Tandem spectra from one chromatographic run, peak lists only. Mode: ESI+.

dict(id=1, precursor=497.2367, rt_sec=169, peaks=[
    (437.235,9),
    (438.238,2),
    (495.240,100),
    (497.239,15)
])

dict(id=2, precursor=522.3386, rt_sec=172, peaks=[
    (87.043,3),
    (89.060,45),
    (131.070,2),
    (133.086,48),
    (134.089,3),
    (175.097,2),
    (177.112,20),
    (178.116,2),
    (221.139,7),
    (265.164,4),
    (309.190,3),
    (415.253,2),
    (459.279,3),
    (503.306,100),
    (504.309,23),
    (505.310,5),
    (520.333,94),
    (522.338,5)
])

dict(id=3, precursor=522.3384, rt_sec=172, peaks=[
    (87.044,2),
    (89.060,32),
    (133.086,37),
    (134.089,2),
    (177.112,20),
    (221.138,7),
    (265.163,4),
    (309.190,3),
    (415.255,2),
    (459.278,3),
    (503.306,100),
    (504.309,23),
    (505.312,5),
    (520.333,98),
    (522.338,5)
])

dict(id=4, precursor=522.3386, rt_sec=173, peaks=[
    (87.044,2),
    (89.060,33),
    (133.086,38),
    (134.090,2),
    (177.112,21),
    (178.116,2),
    (221.137,8),
    (265.164,4),
    (309.190,3),
    (353.216,2),
    (415.254,2),
    (459.280,3),
    (503.306,100),
    (504.309,22),
    (505.313,5),
    (520.333,94),
    (522.338,5)
])

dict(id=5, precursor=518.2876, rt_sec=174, peaks=[
    (87.044,3),
    (89.060,34),
    (133.086,37),
    (134.089,2),
    (177.112,18),
    (221.138,6),
    (265.165,4),
    (309.191,3),
    (353.219,2),
    (415.254,2),
    (459.278,3),
    (503.306,100),
    (504.309,15)
])

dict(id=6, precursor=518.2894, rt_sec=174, peaks=[
    (87.045,3),
    (89.060,42),
    (103.040,4),
    (131.070,2),
    (133.086,42),
    (177.112,21),
    (221.136,6),
    (265.163,3),
    (309.190,3),
    (459.281,4),
    (503.306,100),
    (504.310,16)
])

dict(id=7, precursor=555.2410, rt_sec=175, peaks=[
    (97.065,3),
    (126.952,5),
    (134.028,3),
    (189.152,3),
    (207.042,3),
    (221.062,4),
    (233.070,3),
    (251.078,4),
    (253.146,4),
    (274.902,4),
    (312.192,4),
    (318.784,3),
    (394.138,4),
    (417.236,4),
    (423.967,5),
    (455.263,4),
    (465.211,3),
    (465.308,4),
    (469.175,3),
    (495.155,3),
    (495.248,10),
    (513.192,3),
    (530.787,3),
    (547.723,4),
    (552.350,3),
    (553.245,100),
    (553.618,4),
    (555.241,48)
])

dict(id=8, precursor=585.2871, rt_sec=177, peaks=[
    (455.320,1),
    (481.266,2),
    (539.274,2),
    (583.213,2),
    (583.293,62),
    (585.286,100)
])

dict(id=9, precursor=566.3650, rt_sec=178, peaks=[
    (87.044,2),
    (89.060,24),
    (133.086,26),
    (177.112,14),
    (221.138,4),
    (265.164,3),
    (309.191,2),
    (547.333,64),
    (548.336,16),
    (549.337,4),
    (564.359,100),
    (566.365,5)
])

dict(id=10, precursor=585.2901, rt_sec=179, peaks=[
    (525.288,7),
    (526.289,3),
    (583.293,100),
    (585.290,26)
])

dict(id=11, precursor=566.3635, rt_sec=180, peaks=[
    (87.044,3),
    (89.060,32),
    (133.085,37),
    (134.088,2),
    (175.097,2),
    (177.112,12),
    (221.137,4),
    (265.162,2),
    (309.190,2),
    (353.215,2),
    (547.332,69),
    (548.335,17),
    (549.340,3),
    (564.359,100),
    (566.367,6)
])

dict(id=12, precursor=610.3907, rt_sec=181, peaks=[
    (87.045,2),
    (89.060,18),
    (133.086,21),
    (177.112,10),
    (221.139,3),
    (265.164,2),
    (591.358,46),
    (592.362,13),
    (593.364,3),
    (608.385,100),
    (610.392,6)
])

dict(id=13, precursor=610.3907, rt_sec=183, peaks=[
    (89.060,18),
    (133.086,19),
    (177.112,10),
    (221.139,3),
    (591.359,43),
    (592.362,13),
    (593.364,3),
    (608.386,100),
    (610.391,7)
])

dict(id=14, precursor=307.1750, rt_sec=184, peaks=[
    (79.020,19),
    (89.061,88),
    (91.078,14),
    (107.084,25),
    (122.063,22),
    (131.004,13),
    (133.087,42),
    (134.089,14),
    (135.085,32),
    (138.086,16),
    (142.015,17),
    (144.077,100),
    (145.075,21),
    (155.095,16),
    (166.092,30),
    (169.103,13),
    (177.119,15),
    (178.119,16),
    (186.065,15),
    (188.099,27),
    (217.092,16),
    (221.137,16),
    (241.055,12),
    (244.129,21),
    (249.080,36),
    (303.007,14),
    (305.156,27),
    (307.173,17)
])

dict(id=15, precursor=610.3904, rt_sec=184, peaks=[
    (87.045,2),
    (89.060,30),
    (133.086,30),
    (134.089,2),
    (177.112,12),
    (221.138,4),
    (591.360,47),
    (592.363,12),
    (593.359,3),
    (608.386,100),
    (610.391,6)
])

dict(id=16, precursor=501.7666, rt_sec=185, peaks=[
    (87.043,30),
    (89.025,14),
    (89.058,43),
    (117.052,27),
    (121.049,13),
    (123.121,12),
    (133.085,76),
    (135.020,13),
    (161.079,20),
    (177.113,30),
    (205.110,30),
    (221.139,24),
    (326.955,12),
    (337.179,15),
    (337.678,15),
    (341.176,14),
    (342.174,12),
    (396.144,15),
    (415.267,16),
    (437.244,15),
    (459.275,58),
    (481.262,13),
    (482.260,27),
    (482.760,52),
    (487.275,100),
    (489.658,13),
    (493.255,77),
    (493.756,75)
])

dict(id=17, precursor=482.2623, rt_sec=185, peaks=[
    (87.040,4),
    (89.059,18),
    (133.085,4),
    (135.023,3),
    (139.077,3),
    (166.082,7),
    (175.135,3),
    (179.048,3),
    (187.140,3),
    (212.169,4),
    (227.033,3),
    (239.133,3),
    (261.073,3),
    (319.171,3),
    (337.176,3),
    (345.155,5),
    (353.190,3),
    (403.015,3),
    (403.228,3),
    (419.245,3),
    (470.776,3),
    (471.243,5),
    (471.740,5),
    (472.222,3),
    (479.135,3),
    (479.246,100),
    (480.188,4),
    (480.251,51)
])

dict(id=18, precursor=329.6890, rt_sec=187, peaks=[
    (89.060,100),
    (90.064,6),
    (122.064,4),
    (133.086,61),
    (134.087,3),
    (135.098,3),
    (144.078,45),
    (149.143,3),
    (153.076,3),
    (166.091,44),
    (175.059,3),
    (177.113,29),
    (188.100,21),
    (191.083,3),
    (210.117,16),
    (211.121,3),
    (217.107,5),
    (221.136,10),
    (229.078,3),
    (232.133,6),
    (249.128,3),
    (254.150,4),
    (257.195,3),
    (265.158,4),
    (283.174,5),
    (287.149,4),
    (307.677,3),
    (318.882,3)
])

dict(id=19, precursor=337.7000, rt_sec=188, peaks=[
    (89.059,100),
    (90.064,10),
    (133.083,56),
    (134.094,14),
    (144.077,54),
    (145.017,15),
    (156.072,10),
    (156.106,9),
    (166.088,64),
    (177.113,45),
    (188.101,54),
    (189.039,9),
    (207.059,17),
    (210.115,30),
    (221.137,9),
    (232.132,12),
    (233.073,17),
    (239.126,8),
    (240.110,8),
    (249.117,15),
    (251.083,16),
    (265.161,9),
    (285.163,10),
    (315.158,45),
    (318.705,8),
    (321.131,14),
    (329.187,53),
    (329.688,29)
])

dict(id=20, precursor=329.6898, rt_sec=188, peaks=[
    (87.044,4),
    (89.060,100),
    (90.063,11),
    (121.050,4),
    (133.087,61),
    (144.077,73),
    (145.081,5),
    (166.063,8),
    (166.089,46),
    (173.068,4),
    (173.087,4),
    (175.094,4),
    (177.110,14),
    (178.116,12),
    (188.102,29),
    (206.108,4),
    (210.117,11),
    (213.071,5),
    (221.121,4),
    (232.135,24),
    (233.113,5),
    (255.040,4),
    (267.112,5),
    (283.180,8),
    (287.150,4),
    (297.084,5),
    (307.173,7),
    (318.704,4)
])

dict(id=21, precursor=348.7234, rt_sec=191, peaks=[
    (80.055,8),
    (87.045,11),
    (89.060,100),
    (90.062,5),
    (102.068,13),
    (124.081,10),
    (131.072,6),
    (133.085,84),
    (134.088,7),
    (144.078,14),
    (146.094,5),
    (155.099,21),
    (164.106,4),
    (166.089,10),
    (168.107,6),
    (177.112,63),
    (178.108,2),
    (188.105,7),
    (199.125,14),
    (221.138,24),
    (239.146,2),
    (243.152,8),
    (265.165,3),
    (283.178,3),
    (296.183,5),
    (340.210,10),
    (340.713,8),
    (341.214,3)
])

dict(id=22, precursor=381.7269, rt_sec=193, peaks=[
    (80.055,5),
    (89.060,99),
    (102.066,14),
    (133.085,100),
    (134.087,6),
    (144.076,32),
    (155.100,6),
    (164.104,5),
    (166.090,48),
    (167.093,5),
    (177.113,46),
    (188.104,27),
    (189.041,5),
    (199.124,13),
    (210.117,14),
    (217.108,6),
    (221.138,13),
    (222.141,6),
    (232.129,16),
    (243.156,5),
    (254.143,10),
    (276.158,8),
    (359.188,13),
    (362.223,9),
    (362.723,7),
    (371.235,7),
    (373.214,69),
    (373.722,16)
])

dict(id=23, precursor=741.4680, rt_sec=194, peaks=[
    (87.045,12),
    (89.060,72),
    (90.063,6),
    (91.063,2),
    (131.063,3),
    (133.085,88),
    (134.089,8),
    (135.097,4),
    (159.106,3),
    (175.097,9),
    (177.111,36),
    (219.123,2),
    (221.139,5),
    (222.144,4),
    (265.164,6),
    (309.190,7),
    (353.219,2),
    (371.233,2),
    (397.244,3),
    (485.293,3),
    (531.067,2),
    (591.366,2),
    (723.437,52),
    (724.438,23),
    (725.448,7),
    (741.467,100)
])

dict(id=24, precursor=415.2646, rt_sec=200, peaks=[
    (80.054,9),
    (87.044,4),
    (89.060,100),
    (90.063,8),
    (102.066,4),
    (124.079,10),
    (131.069,3),
    (133.085,75),
    (134.091,5),
    (144.077,5),
    (146.094,6),
    (155.100,18),
    (166.091,13),
    (175.094,2),
    (177.114,49),
    (178.116,10),
    (188.107,6),
    (199.127,18),
    (210.117,8),
    (221.138,24),
    (243.155,6),
    (265.163,11),
    (276.156,3),
    (384.243,2),
    (406.248,7),
    (407.255,3),
    (413.209,25),
    (413.709,8)
])

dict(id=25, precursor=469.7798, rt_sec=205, peaks=[
    (80.057,13),
    (87.047,7),
    (89.060,100),
    (102.067,10),
    (122.064,6),
    (124.078,8),
    (131.070,6),
    (133.085,87),
    (134.088,8),
    (144.077,22),
    (166.091,36),
    (177.113,50),
    (188.105,47),
    (199.126,32),
    (210.120,28),
    (221.136,8),
    (232.128,26),
    (254.142,20),
    (265.164,18),
    (276.156,22),
    (439.747,7),
    (450.272,22),
    (450.766,8),
    (458.792,40),
    (461.266,56),
    (461.774,36),
    (462.269,7),
    (469.773,24)
])

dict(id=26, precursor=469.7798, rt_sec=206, peaks=[
    (89.059,77),
    (103.040,8),
    (117.093,9),
    (131.069,6),
    (133.085,100),
    (134.088,7),
    (144.077,48),
    (164.102,6),
    (166.090,17),
    (177.112,41),
    (188.103,32),
    (199.124,12),
    (210.117,29),
    (217.105,7),
    (219.122,7),
    (221.141,26),
    (232.130,24),
    (243.151,23),
    (254.143,25),
    (265.166,15),
    (276.154,17),
    (450.277,26),
    (450.778,11),
    (458.785,26),
    (461.267,40),
    (461.769,23),
    (462.270,9),
    (467.306,7)
])

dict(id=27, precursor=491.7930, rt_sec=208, peaks=[
    (80.055,7),
    (87.045,9),
    (89.060,100),
    (124.080,7),
    (133.085,84),
    (144.076,25),
    (155.097,15),
    (166.090,21),
    (177.114,69),
    (188.105,30),
    (199.125,8),
    (210.117,20),
    (221.136,22),
    (232.132,36),
    (243.158,7),
    (254.145,30),
    (265.166,13),
    (276.159,11),
    (320.184,8),
    (349.181,9),
    (472.290,26),
    (472.791,14),
    (480.805,22),
    (481.304,14),
    (483.280,47),
    (483.777,22),
    (484.286,10),
    (491.788,33)
])

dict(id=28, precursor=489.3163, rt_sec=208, peaks=[
    (87.045,12),
    (89.060,89),
    (133.086,100),
    (134.089,9),
    (144.077,12),
    (155.099,15),
    (166.089,26),
    (177.113,58),
    (188.104,17),
    (199.123,17),
    (210.114,7),
    (221.139,21),
    (232.125,14),
    (233.065,8),
    (243.149,16),
    (254.146,20),
    (265.159,10),
    (276.152,9),
    (298.172,12),
    (317.703,7),
    (472.286,32),
    (472.790,17),
    (473.291,8),
    (480.804,19),
    (481.307,14),
    (483.280,47),
    (483.786,25),
    (487.261,12)
])

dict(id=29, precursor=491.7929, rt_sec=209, peaks=[
    (80.053,11),
    (89.060,100),
    (102.067,15),
    (133.086,64),
    (134.090,10),
    (144.078,20),
    (166.090,18),
    (177.113,71),
    (188.101,13),
    (199.125,7),
    (210.119,21),
    (221.137,18),
    (232.132,33),
    (243.152,10),
    (254.141,24),
    (265.164,10),
    (276.155,9),
    (298.164,8),
    (461.760,7),
    (472.291,29),
    (472.795,11),
    (473.293,8),
    (480.804,15),
    (481.300,10),
    (483.283,58),
    (483.784,30),
    (484.281,12),
    (491.788,26)
])

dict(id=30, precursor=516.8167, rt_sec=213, peaks=[
    (80.055,6),
    (87.045,14),
    (89.060,90),
    (102.066,8),
    (103.040,6),
    (124.080,26),
    (133.086,100),
    (134.092,9),
    (144.079,6),
    (155.099,37),
    (164.105,5),
    (168.109,10),
    (175.095,10),
    (177.112,58),
    (199.124,23),
    (219.128,4),
    (221.138,36),
    (222.139,4),
    (227.127,4),
    (232.129,4),
    (239.143,5),
    (243.153,13),
    (252.166,6),
    (265.165,21),
    (309.194,6),
    (397.248,4),
    (505.792,6),
    (509.816,5)
])

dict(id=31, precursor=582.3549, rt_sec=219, peaks=[
    (87.045,9),
    (89.060,68),
    (90.064,4),
    (102.067,9),
    (124.081,14),
    (131.073,7),
    (133.086,100),
    (146.093,6),
    (155.100,28),
    (175.094,4),
    (177.113,84),
    (178.114,5),
    (188.105,7),
    (199.125,22),
    (221.138,43),
    (232.129,7),
    (243.151,34),
    (254.144,6),
    (265.165,14),
    (309.185,5),
    (397.244,4),
    (571.332,14),
    (571.837,14),
    (572.332,5),
    (579.317,6),
    (579.845,17),
    (580.354,23),
    (580.854,8)
])

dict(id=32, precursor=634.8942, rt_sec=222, peaks=[
    (89.060,80),
    (102.068,7),
    (124.081,7),
    (131.073,6),
    (133.085,100),
    (144.077,5),
    (146.095,6),
    (155.100,14),
    (177.110,45),
    (188.102,11),
    (199.126,15),
    (207.022,6),
    (210.119,8),
    (219.122,5),
    (221.139,31),
    (232.133,10),
    (243.157,11),
    (265.165,9),
    (295.690,8),
    (299.172,6),
    (317.703,9),
    (361.731,6),
    (449.789,6),
    (626.363,7),
    (626.886,7),
    (631.864,6),
    (633.341,46),
    (634.891,23)
])

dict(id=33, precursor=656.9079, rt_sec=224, peaks=[
    (80.056,10),
    (89.060,96),
    (117.090,14),
    (133.085,100),
    (134.087,13),
    (166.100,7),
    (175.099,6),
    (177.085,7),
    (177.113,57),
    (210.117,8),
    (217.108,14),
    (221.140,33),
    (230.153,9),
    (243.142,9),
    (252.175,6),
    (254.138,9),
    (265.163,12),
    (295.688,14),
    (309.194,9),
    (441.256,8),
    (634.903,7),
    (635.391,8),
    (637.377,9),
    (648.394,15),
    (653.377,8),
    (653.879,8),
    (655.346,36),
    (656.908,9)
])

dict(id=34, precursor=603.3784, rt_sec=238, peaks=[
    (80.056,3),
    (87.044,3),
    (89.060,9),
    (133.085,9),
    (143.107,4),
    (144.077,3),
    (166.091,4),
    (177.112,10),
    (197.115,3),
    (215.128,100),
    (216.131,10),
    (241.144,3),
    (259.154,14),
    (276.159,4),
    (303.178,13),
    (347.209,10),
    (435.259,3),
    (479.311,3),
    (523.315,4),
    (567.343,22),
    (568.344,11),
    (571.568,3),
    (585.258,4),
    (585.348,22),
    (586.354,11),
    (601.327,10),
    (601.673,7),
    (603.377,20)
])

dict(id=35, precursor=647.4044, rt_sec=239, peaks=[
    (89.061,14),
    (125.094,4),
    (133.085,11),
    (177.113,10),
    (215.128,100),
    (216.131,18),
    (241.146,3),
    (259.154,17),
    (260.162,2),
    (303.181,16),
    (304.182,2),
    (347.207,6),
    (348.204,4),
    (391.236,2),
    (463.256,3),
    (611.366,11),
    (613.361,3),
    (629.378,14),
    (630.379,6),
    (643.995,3),
    (647.402,27)
])

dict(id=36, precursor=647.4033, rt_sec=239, peaks=[
    (87.046,4),
    (89.061,9),
    (102.068,2),
    (115.077,6),
    (125.097,4),
    (133.086,11),
    (134.088,4),
    (177.112,8),
    (197.117,6),
    (215.127,100),
    (216.130,12),
    (217.132,6),
    (241.140,4),
    (259.154,33),
    (285.163,4),
    (295.195,3),
    (303.182,22),
    (304.185,3),
    (329.189,2),
    (347.208,18),
    (348.214,3),
    (391.225,4),
    (611.368,24),
    (612.361,6),
    (629.373,26),
    (630.384,5),
    (631.377,2),
    (647.405,37)
])

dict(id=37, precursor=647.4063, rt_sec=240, peaks=[
    (89.061,6),
    (117.092,7),
    (125.097,7),
    (133.086,24),
    (171.103,4),
    (177.112,4),
    (179.041,3),
    (179.102,5),
    (197.123,6),
    (206.805,3),
    (215.127,100),
    (216.132,14),
    (217.137,3),
    (221.140,4),
    (259.153,13),
    (303.180,19),
    (347.205,7),
    (383.103,4),
    (435.259,3),
    (611.362,18),
    (612.354,3),
    (629.368,18),
    (630.371,6),
    (644.025,4),
    (644.422,3),
    (644.723,3),
    (645.271,3),
    (647.405,31)
])

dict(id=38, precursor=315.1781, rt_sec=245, peaks=[
    (81.069,8),
    (105.043,9),
    (126.076,6),
    (152.925,7),
    (161.065,10),
    (182.037,4),
    (194.062,7),
    (203.181,10),
    (216.132,6),
    (225.984,9),
    (227.132,7),
    (240.885,6),
    (259.177,6),
    (264.933,4),
    (269.139,7),
    (272.218,5),
    (286.126,9),
    (291.062,8),
    (300.180,7),
    (313.163,7),
    (313.207,8),
    (315.178,100)
])

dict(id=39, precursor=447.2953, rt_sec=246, peaks=[
    (121.036,3),
    (137.091,3),
    (191.105,6),
    (203.052,3),
    (209.004,3),
    (219.117,5),
    (245.133,3),
    (256.212,4),
    (263.151,3),
    (275.203,4),
    (301.025,3),
    (308.200,3),
    (313.162,4),
    (317.034,3),
    (319.117,3),
    (347.120,3),
    (367.195,4),
    (383.307,4),
    (385.191,3),
    (413.983,4),
    (428.319,8),
    (430.330,13),
    (431.335,10),
    (440.211,4),
    (445.120,3),
    (445.234,6),
    (445.308,3),
    (447.292,100)
])

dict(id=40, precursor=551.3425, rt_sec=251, peaks=[
    (102.070,6),
    (109.061,9),
    (117.091,6),
    (134.089,5),
    (143.102,5),
    (155.101,5),
    (177.112,15),
    (188.100,6),
    (199.133,100),
    (200.130,11),
    (210.101,8),
    (211.117,6),
    (279.695,7),
    (287.185,5),
    (289.184,5),
    (299.167,6),
    (300.174,10),
    (356.705,10),
    (357.170,5),
    (471.310,5),
    (489.355,5),
    (491.019,5),
    (516.068,6),
    (533.300,7),
    (535.314,6),
    (548.309,19),
    (548.434,6),
    (549.281,14)
])

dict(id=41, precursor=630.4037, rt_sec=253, peaks=[
    (87.042,5),
    (89.058,20),
    (92.063,6),
    (117.090,6),
    (133.086,37),
    (146.094,9),
    (155.102,10),
    (165.108,5),
    (167.069,6),
    (177.118,8),
    (188.094,7),
    (199.132,100),
    (200.133,12),
    (221.138,8),
    (243.159,6),
    (291.191,6),
    (331.973,5),
    (348.720,5),
    (353.237,6),
    (364.225,6),
    (365.878,6),
    (529.335,5),
    (547.347,6),
    (568.858,6),
    (595.366,15),
    (626.138,5),
    (626.368,8),
    (630.400,56)
])

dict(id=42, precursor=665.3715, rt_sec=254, peaks=[
    (89.059,7),
    (110.042,4),
    (114.069,3),
    (131.000,5),
    (131.077,6),
    (133.084,8),
    (144.083,7),
    (155.100,4),
    (177.113,5),
    (190.116,4),
    (255.156,3),
    (269.936,3),
    (271.083,4),
    (300.176,4),
    (310.190,3),
    (325.682,5),
    (361.214,4),
    (415.267,4),
    (450.968,3),
    (461.152,3),
    (550.625,4),
    (610.903,3),
    (611.249,4),
    (626.017,3),
    (630.035,4),
    (645.391,5),
    (657.377,4),
    (665.370,100)
])

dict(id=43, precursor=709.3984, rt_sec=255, peaks=[
    (89.059,5),
    (132.090,4),
    (157.102,5),
    (177.109,7),
    (178.118,4),
    (228.980,5),
    (229.152,7),
    (230.144,8),
    (327.167,7),
    (331.197,5),
    (353.221,4),
    (358.921,4),
    (371.262,5),
    (392.034,5),
    (436.223,4),
    (491.264,5),
    (511.277,6),
    (529.311,4),
    (533.225,6),
    (558.320,4),
    (590.370,5),
    (609.298,5),
    (665.895,7),
    (666.356,6),
    (705.879,5),
    (706.436,6),
    (707.050,5),
    (709.396,100)
])

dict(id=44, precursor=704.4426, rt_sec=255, peaks=[
    (102.069,12),
    (115.076,10),
    (117.064,9),
    (131.062,9),
    (153.117,8),
    (176.061,8),
    (177.119,9),
    (193.053,8),
    (199.127,11),
    (222.147,7),
    (229.144,86),
    (241.193,9),
    (242.146,9),
    (255.159,15),
    (289.077,8),
    (317.199,11),
    (320.080,7),
    (331.049,10),
    (361.227,10),
    (368.150,8),
    (385.094,10),
    (407.180,8),
    (469.247,8),
    (611.155,9),
    (625.081,11),
    (659.365,9),
    (687.411,21),
    (704.447,100)
])

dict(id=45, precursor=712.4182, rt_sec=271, peaks=[
    (199.125,7),
    (201.124,5),
    (203.088,6),
    (207.122,6),
    (264.151,7),
    (265.144,6),
    (279.026,6),
    (296.178,6),
    (303.134,5),
    (349.168,6),
    (379.855,5),
    (384.172,5),
    (387.259,6),
    (439.142,5),
    (439.784,8),
    (456.153,7),
    (471.798,5),
    (501.240,6),
    (558.321,5),
    (565.341,5),
    (567.274,5),
    (606.537,5),
    (642.071,5),
    (692.463,6),
    (694.433,7),
    (709.410,18),
    (710.389,6),
    (712.416,100)
])

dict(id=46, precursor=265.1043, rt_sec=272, peaks=[
    (107.050,6),
    (159.049,8),
    (164.078,5),
    (201.161,8),
    (206.117,10),
    (210.910,8),
    (211.103,10),
    (212.140,11),
    (223.084,11),
    (233.061,6),
    (255.117,6),
    (265.103,100)
])

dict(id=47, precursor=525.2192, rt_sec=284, peaks=[
    (93.073,49),
    (118.947,58),
    (131.073,40),
    (133.085,90),
    (135.089,55),
    (145.102,47),
    (166.080,40),
    (172.142,40),
    (177.107,85),
    (183.136,46),
    (194.168,40),
    (222.791,63),
    (227.157,69),
    (235.184,49),
    (286.970,40),
    (289.182,51),
    (313.130,45),
    (344.821,49),
    (345.163,95),
    (352.937,41),
    (405.184,100),
    (465.212,90),
    (467.225,72),
    (485.284,46),
    (508.356,60),
    (523.196,41),
    (523.234,95),
    (523.300,64)
])

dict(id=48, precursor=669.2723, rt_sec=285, peaks=[
    (89.060,14),
    (99.990,10),
    (133.086,11),
    (169.097,8),
    (177.110,9),
    (185.121,7),
    (188.101,8),
    (190.112,8),
    (214.135,7),
    (221.143,8),
    (251.097,8),
    (289.180,10),
    (347.191,9),
    (349.907,9),
    (354.149,8),
    (369.151,7),
    (425.137,8),
    (473.266,7),
    (475.033,7),
    (490.214,10),
    (509.283,8),
    (609.257,11),
    (626.012,9),
    (631.361,9),
    (648.215,8),
    (667.067,8),
    (667.350,11),
    (669.276,100)
])

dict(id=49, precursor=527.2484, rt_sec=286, peaks=[
    (86.101,10),
    (117.069,17),
    (145.102,14),
    (147.079,11),
    (161.131,10),
    (171.113,16),
    (172.992,12),
    (177.114,10),
    (185.134,11),
    (187.110,13),
    (195.126,12),
    (225.183,22),
    (227.192,11),
    (231.053,9),
    (281.257,10),
    (283.210,11),
    (330.749,13),
    (345.168,22),
    (346.172,10),
    (347.202,10),
    (405.190,49),
    (457.150,12),
    (465.213,25),
    (468.234,17),
    (469.234,12),
    (525.234,100),
    (525.315,12),
    (527.245,68)
])

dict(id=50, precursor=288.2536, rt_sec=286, peaks=[
    (83.050,10),
    (86.035,7),
    (86.988,7),
    (88.077,12),
    (93.065,7),
    (120.067,9),
    (135.969,7),
    (139.007,7),
    (156.000,10),
    (171.014,6),
    (176.069,10),
    (187.004,6),
    (195.066,14),
    (209.006,5),
    (210.151,8),
    (213.139,6),
    (228.234,15),
    (230.192,12),
    (271.045,7),
    (288.250,100)
])

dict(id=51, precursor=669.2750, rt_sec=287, peaks=[
    (108.052,12),
    (110.069,9),
    (133.081,20),
    (155.099,8),
    (164.107,9),
    (169.100,9),
    (183.116,15),
    (206.107,9),
    (213.160,8),
    (226.186,8),
    (248.009,8),
    (319.053,9),
    (377.099,8),
    (389.039,9),
    (430.263,9),
    (445.263,9),
    (464.231,9),
    (489.202,21),
    (490.243,11),
    (607.058,10),
    (609.260,16),
    (611.236,9),
    (640.924,11),
    (643.274,13),
    (653.807,8),
    (663.899,11),
    (666.061,9),
    (669.268,100)
])

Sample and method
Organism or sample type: Homo sapiens
Mass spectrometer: maXis impact HD
Study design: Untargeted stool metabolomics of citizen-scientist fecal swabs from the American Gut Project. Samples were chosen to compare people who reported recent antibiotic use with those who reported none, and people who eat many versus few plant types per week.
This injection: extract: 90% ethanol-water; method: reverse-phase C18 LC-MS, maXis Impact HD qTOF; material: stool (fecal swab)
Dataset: American Gut Phase 1 - Metabolomics
Keywords: human, stool, fecal, metabolome
Repository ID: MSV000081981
